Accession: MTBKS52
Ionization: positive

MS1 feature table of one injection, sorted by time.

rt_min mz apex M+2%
10.25 694.402 3.8e1 -
10.25 261.222 2.2e1 -
10.25 498.307 1.7e1 -
10.25 677.377 1.6e1 -
10.25 117.960 1.3e1 -
10.26 354.278 3.1e1 -
10.26 366.142 1.8e1 -
10.27 128.953 3.5e1 -
10.27 660.374 1.2e1 -
10.28 338.242 1.2e1 -
10.29 241.881 1.5e1 -
10.30 184.985 2.0e1 -
10.30 677.360 1.0e1 -
10.31 571.235 1.1e1 -
10.32 128.951 3.1e1 -
10.32 182.984 1.3e1 -
10.32 145.935 1.1e1 -
10.33 381.265 1.6e1 -
10.33 731.293 1.6e1 -
10.33 498.321 1.2e1 -
10.33 141.962 4.1e1 -
10.33 360.314 1.7e1 -
10.33 140.999 1.2e1 -
10.36 100.510 2.5e1 -
10.38 337.237 2.4e1 -
10.38 112.958 1.6e1 -
10.38 659.375 3.2e1 -
10.38 335.259 2.1e1 -
10.38 111.523 1.6e1 -
10.38 241.884 1.4e1 -
10.38 117.959 1.1e1 -
10.39 110.018 3.2e1 -
10.40 139.989 2.8e1 -
10.40 367.144 2.1e1 -
10.41 140.995 1.3e1 -
10.42 184.985 1.4e1 -
10.44 659.361 3.4e1 -
10.44 128.953 4.4e1 -
10.44 141.961 4.3e1 -
10.44 701.356 1.8e1 -
10.45 677.380 1.6e1 -
10.45 112.517 1.5e1 -
10.45 336.263 1.0e1 -
10.47 115.965 2.4e1 -
10.49 261.223 4.7e1 -
10.49 139.988 2.8e1 -
10.50 368.146 2.2e1 -
10.51 367.646 1.7e1 -
10.51 113.016 1.5e1 -
10.52 182.972 1.6e1 -
10.52 309.204 1.2e1 -
10.53 111.985 1.6e1 -
10.53 705.315 1.5e1 -
10.53 677.367 1.2e1 -
10.55 112.962 1.2e1 -
10.58 335.260 4.9e1 -
10.58 169.981 1.5e1 -
10.58 732.291 1.5e1 -
10.59 367.147 3.7e1 -
10.59 497.316 1.7e1 -
10.59 366.151 1.4e1 -
10.59 156.963 1.1e1 -
10.60 733.294 1.2e1 -
10.61 113.965 5.4e1 -
10.61 115.969 1.8e1 -
10.61 111.981 1.6e1 -
10.61 336.262 1.4e1 -
10.62 184.989 1.8e1 -
10.63 540.298 1.8e1 -
10.64 115.965 3.1e1 -
10.64 706.327 1.3e1 -
10.66 492.264 2.1e1 -
10.66 704.300 1.4e1 -
10.67 130.968 2.9e1 -
10.67 171.993 1.2e1 -
10.68 368.151 1.8e1 -
10.68 452.242 1.4e1 -
10.68 677.386 1.0e1 -
10.69 731.298 3.8e1 33
10.70 477.275 3.4e1 -
10.70 156.992 1.0e1 -
10.71 497.308 2.3e1 -
10.71 367.642 1.6e1 -
10.71 515.322 1.8e1 -
10.71 540.307 1.8e1 -
10.72 354.273 4.6e1 -
10.73 241.885 1.7e1 -
10.75 169.979 1.1e1 -
10.77 241.890 2.1e1 -
10.77 520.284 4.9e1 -
10.78 113.016 1.4e1 -
10.79 477.284 3.3e1 -
10.79 130.971 2.8e1 -
10.79 492.280 1.5e1 -
10.82 520.269 4.1e1 -
10.82 241.885 1.6e1 -
10.82 184.980 2.0e1 -
10.82 117.964 1.1e1 -
10.84 186.964 3.3e1 -
10.85 184.985 2.2e1 -
